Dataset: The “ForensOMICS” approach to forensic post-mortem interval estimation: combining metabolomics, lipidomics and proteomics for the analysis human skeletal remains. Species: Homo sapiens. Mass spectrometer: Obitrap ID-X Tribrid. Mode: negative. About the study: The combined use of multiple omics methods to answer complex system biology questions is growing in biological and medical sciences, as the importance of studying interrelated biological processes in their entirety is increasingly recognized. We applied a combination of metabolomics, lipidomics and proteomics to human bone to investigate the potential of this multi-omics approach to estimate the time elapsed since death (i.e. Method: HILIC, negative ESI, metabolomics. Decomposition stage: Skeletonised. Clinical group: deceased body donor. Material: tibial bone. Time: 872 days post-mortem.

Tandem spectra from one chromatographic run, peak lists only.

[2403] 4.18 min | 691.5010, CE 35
645.5282:100 645.4696:18 631.4778:91 627.5179:89 622.2000:15 551.5722:15 535.2571:16 382.0285:13 368.7641:15 342.8348:14 168.0419:19 119.9433:13 112.9848:34

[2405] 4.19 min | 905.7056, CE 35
905.7051:100 623.4500:32 593.4761:13 506.1698:4 329.2312:9 311.2212:63 300.6785:4 293.2108:10 283.8920:4 281.2471:32 279.2310:8 223.9102:3 171.1017:12 167.8323:3 157.0862:3 144.9574:3 141.8201:3 136.0118:3 106.1214:2

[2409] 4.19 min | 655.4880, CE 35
563.1970:85 517.2634:83 450.2526:84 313.3626:83 171.1017:100 159.9170:76 123.8489:75 111.0109:70

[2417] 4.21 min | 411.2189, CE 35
411.2191:100 314.7227:4 281.2833:4 251.1749:4 116.9280:31 115.9203:5 100.9332:5 99.9253:9 84.9381:6

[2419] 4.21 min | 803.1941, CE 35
313.0769:3 297.0457:4 241.0376:3 239.0584:49 223.0272:100 165.0400:80 149.0088:22 91.0215:11

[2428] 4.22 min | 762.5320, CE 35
577.4819:100 480.9486:13 376.4295:16 322.3816:13 297.2412:21 295.2257:28 281.2468:62 280.2773:10 279.2313:30 267.8404:11 188.1808:10 116.0273:8 92.9369:6 89.8983:5

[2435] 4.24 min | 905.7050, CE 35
905.7054:100 793.0515:6 713.8917:5 675.3970:5 647.1318:5 640.2150:4 625.6243:5 623.4504:33 616.3179:5 600.2170:5 593.4750:14 573.4515:13 479.5385:5 329.2315:11 311.2209:58 293.2104:7 281.2472:21 279.2319:7 274.8793:4 249.1731:5 211.1336:6 186.1940:4 171.1017:9 134.1646:3

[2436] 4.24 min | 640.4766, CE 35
622.9358:11 595.4913:19 595.3688:74 573.4515:15 505.3188:69 463.2715:100 321.7368:12 314.8599:13 314.8381:12 313.2365:42 293.2106:15 281.2478:17 279.2315:57 260.8472:12 87.0032:11

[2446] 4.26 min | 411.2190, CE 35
411.2191:100 343.9736:5 322.3963:6 246.8175:5 150.1689:5 116.9279:25 99.9253:10 78.9183:4 74.0799:5

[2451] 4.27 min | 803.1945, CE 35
241.0555:12 240.0587:11 239.0584:42 225.0243:26 224.0273:22 223.0271:100 167.0369:9 166.0398:12 165.0399:88 151.0056:3 149.0086:29 91.0214:14

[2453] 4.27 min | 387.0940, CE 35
369.2036:13 173.4120:47 173.4026:100 165.0401:22 142.6676:12 129.5042:11 117.7794:15 85.0938:11

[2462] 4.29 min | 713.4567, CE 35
645.4738:77 599.4689:51 577.4857:26 492.8061:12 460.8823:14 351.1628:13 295.2285:57 281.2492:100 281.2310:22 221.1549:15 140.1547:12 124.9206:13 112.9857:69 104.1235:12 100.9335:18

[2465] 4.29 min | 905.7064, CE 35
905.7055:100 623.4498:42 593.4773:10 573.4490:9 527.5569:5 380.6527:5 329.2325:12 311.2212:81 301.3225:4 293.2108:16 281.2471:28 279.2317:9 262.0485:5 219.2459:4 211.1326:6 195.0410:4 179.9748:4 179.9641:4 173.0711:4 171.1016:10 166.0570:4 150.1417:3 142.8707:4 123.9823:4 120.9081:3 101.0511:3

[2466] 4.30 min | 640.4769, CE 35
523.8174:90 497.4621:93 492.9104:80 457.0298:86 365.8334:100 216.8708:84 167.9309:82 161.0885:79 145.8580:73 110.9660:80 89.8671:79

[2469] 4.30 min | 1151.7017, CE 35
1151.7045:100 731.0734:89 549.2768:82 240.2831:67 210.8907:64 183.8616:64 172.0305:60 162.1475:60 159.0828:67 142.0496:55 127.0425:49 121.9403:49 112.9784:53 111.1473:44

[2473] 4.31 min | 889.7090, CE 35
889.7079:100 607.4536:18 311.2205:29 295.2267:22 269.1002:14 232.9727:15 232.0667:13 199.8354:12 149.8696:11 146.1490:12 123.1088:11 112.9895:8 106.9651:8 105.0439:8 98.9087:9

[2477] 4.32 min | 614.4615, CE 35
578.4854:100 399.4708:25 282.2511:34 281.2471:64 248.0337:25 239.1279:24 213.8419:21 197.8398:24 179.8855:26 164.8433:24

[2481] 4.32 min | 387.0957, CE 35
350.5785:10 224.3628:11 188.2448:10 183.6213:10 173.4092:100 173.4001:24 142.7357:13 140.5269:11 138.1647:11 130.0733:11 125.5477:11 109.4650:10 105.6115:11 101.2216:11 97.3639:12 93.6498:11 91.5690:12

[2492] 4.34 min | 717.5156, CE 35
657.4998:100 619.9184:12 538.0361:11 435.1191:10 426.9660:10 411.8374:10 302.2542:10 223.2637:9 204.2558:10 174.9212:11 168.0429:16 94.0269:11

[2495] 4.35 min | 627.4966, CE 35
627.4967:100 463.8732:20 347.2581:23 345.2430:39 281.2471:49 279.2314:28 207.0040:21 172.9364:17 95.8949:17

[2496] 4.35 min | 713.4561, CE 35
645.4740:100 599.4669:40 577.4856:32 473.7240:17 386.8486:17 375.1460:15 334.7161:17 327.2522:15 295.2283:61 281.2494:77 280.8089:17 279.2331:24 153.9563:17 112.9857:35 95.0074:16 82.9475:15

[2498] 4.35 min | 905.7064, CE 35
905.7054:100 883.5938:7 869.4549:8 623.4505:30 593.4742:15 388.7955:6 338.2391:7 329.2314:14 311.2213:84 293.2104:18 285.2181:7 281.2470:38 279.2314:11 211.1326:8 171.1017:18 164.1149:5 115.9328:4 100.1246:4

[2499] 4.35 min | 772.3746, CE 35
726.4778:57 594.3806:89 555.5479:27 462.2847:91 305.0612:25 304.0119:23 158.9745:77 145.8372:19 142.1006:17 141.9381:17 134.0765:21 118.8515:18 115.9200:61 101.9195:13 100.9361:15 100.9329:100

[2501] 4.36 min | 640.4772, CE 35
586.3706:73 576.4990:100 115.9207:69 89.0748:69 85.9291:75

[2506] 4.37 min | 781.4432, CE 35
645.4682:100 404.7766:30 402.4489:25 295.2266:31 281.2468:40 275.1537:25 238.8896:30 224.8737:29 199.7958:22 194.2421:23 114.9890:17 112.9850:48 108.8907:17 103.9548:14 103.9163:17 99.0421:13 96.9180:20

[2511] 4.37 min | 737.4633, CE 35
712.4718:17 582.7891:17 467.0964:20 238.0035:14 186.0254:13 175.0344:14 169.9437:12 158.9746:100 154.1113:14 132.9749:14 117.0499:10 115.9200:40 115.0670:9 110.9397:12 109.0980:10 100.9329:64

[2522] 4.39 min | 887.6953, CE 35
887.6952:100 882.3730:18 565.7213:16 346.0058:17 342.0238:17 311.2214:31 308.9959:15 293.2114:17 264.2479:16 137.1440:13 104.0087:9 100.9329:10

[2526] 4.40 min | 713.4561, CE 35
645.4738:100 599.4672:27 577.4874:18 445.9259:11 306.0958:10 297.2443:34 295.2279:16 281.2490:36 279.2334:53 278.7043:9 215.8306:11 139.9306:10 112.9857:42 103.9810:10 95.0522:12 94.9036:9

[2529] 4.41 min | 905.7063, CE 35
905.7046:100 892.7441:7 785.7926:7 694.9147:7 623.4513:27 593.4777:14 573.4489:8 338.8380:7 329.2316:18 311.2211:83 293.2105:14 288.1198:7 281.2473:32 279.2313:7 272.7118:7 223.7700:6 211.1332:7 203.9389:7 171.1016:16 162.0444:5 98.0832:4

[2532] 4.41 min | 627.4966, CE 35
627.4972:79 345.2438:58 331.2640:31 281.2478:100 241.9945:24 129.9428:22

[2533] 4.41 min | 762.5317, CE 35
640.8918:11 577.4815:100 563.5158:12 503.9318:10 423.9979:11 391.9495:10 324.8817:13 315.3710:10 297.2417:18 295.2267:15 281.2468:38 279.2319:37 218.2297:10 141.9045:8 100.8902:5 95.1064:6 85.0347:4

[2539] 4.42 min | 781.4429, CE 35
753.9901:43 645.4667:100 410.4010:30 390.4466:36 297.2415:51 295.2255:33 281.2479:33 279.2307:53 215.0419:28 212.8091:38 146.9706:23 114.8540:24 112.9850:54 100.9333:27 96.1185:15 95.0101:14

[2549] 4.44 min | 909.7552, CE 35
786.7125:10 628.3530:10 604.0659:10 577.4820:100 569.1335:10 522.4285:11 500.2178:9 374.1771:9 315.3287:10 313.2358:11 297.2418:32 295.2266:41 281.2472:44 279.2321:33 260.7131:10 232.9420:9 231.0849:11 180.8371:9 171.0522:8 131.9266:9 113.0836:6 106.0194:6 99.9071:7

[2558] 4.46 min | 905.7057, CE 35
905.7047:100 733.6259:8 648.5253:10 623.4498:29 593.4755:12 548.6774:7 478.3520:6 473.8764:7 329.2312:11 313.7303:5 311.2213:73 293.2109:12 281.2471:28 248.0515:6 213.8384:6 211.1330:5 175.7906:5 171.1018:11 100.0372:4

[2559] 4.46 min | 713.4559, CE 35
667.4131:11 645.4734:100 609.2231:9 599.4653:23 577.4869:26 452.8288:11 297.2429:21 295.2275:20 281.2493:49 279.2334:25 226.8571:10 221.1544:10 194.1302:8 177.2189:10 169.0541:8 112.9858:44 107.9845:10

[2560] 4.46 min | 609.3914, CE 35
330.7495:20 226.2654:18 170.8494:17 158.9815:25 158.9746:87 115.9201:44 100.9330:100

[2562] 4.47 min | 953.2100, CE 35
507.2828:39 506.3169:36 361.0601:41 288.9301:34 232.1444:32 223.0272:100 133.0982:25 120.1268:28 98.8556:20

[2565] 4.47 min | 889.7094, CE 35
889.7094:100 603.6916:15 313.2379:25 311.2203:22 295.2273:14 201.1548:16 187.0860:16 110.0221:10 92.0569:8

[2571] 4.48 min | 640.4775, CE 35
612.0142:17 606.2807:13 595.4920:45 595.3690:95 577.4998:26 505.3191:88 496.2129:14 484.9138:15 481.5540:13 463.2717:100 349.6528:14 349.1803:16 313.2372:60 311.2203:19 300.9339:15 281.2473:39 263.9829:16 145.8807:14 101.0413:15 100.9330:15 97.9020:16

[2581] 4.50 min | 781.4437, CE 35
779.7031:17 645.4688:100 599.4644:30 295.2256:39 281.2473:44 239.9382:15 192.0217:16 136.0230:12 132.9398:13 112.9850:42 108.9081:10 97.9522:9
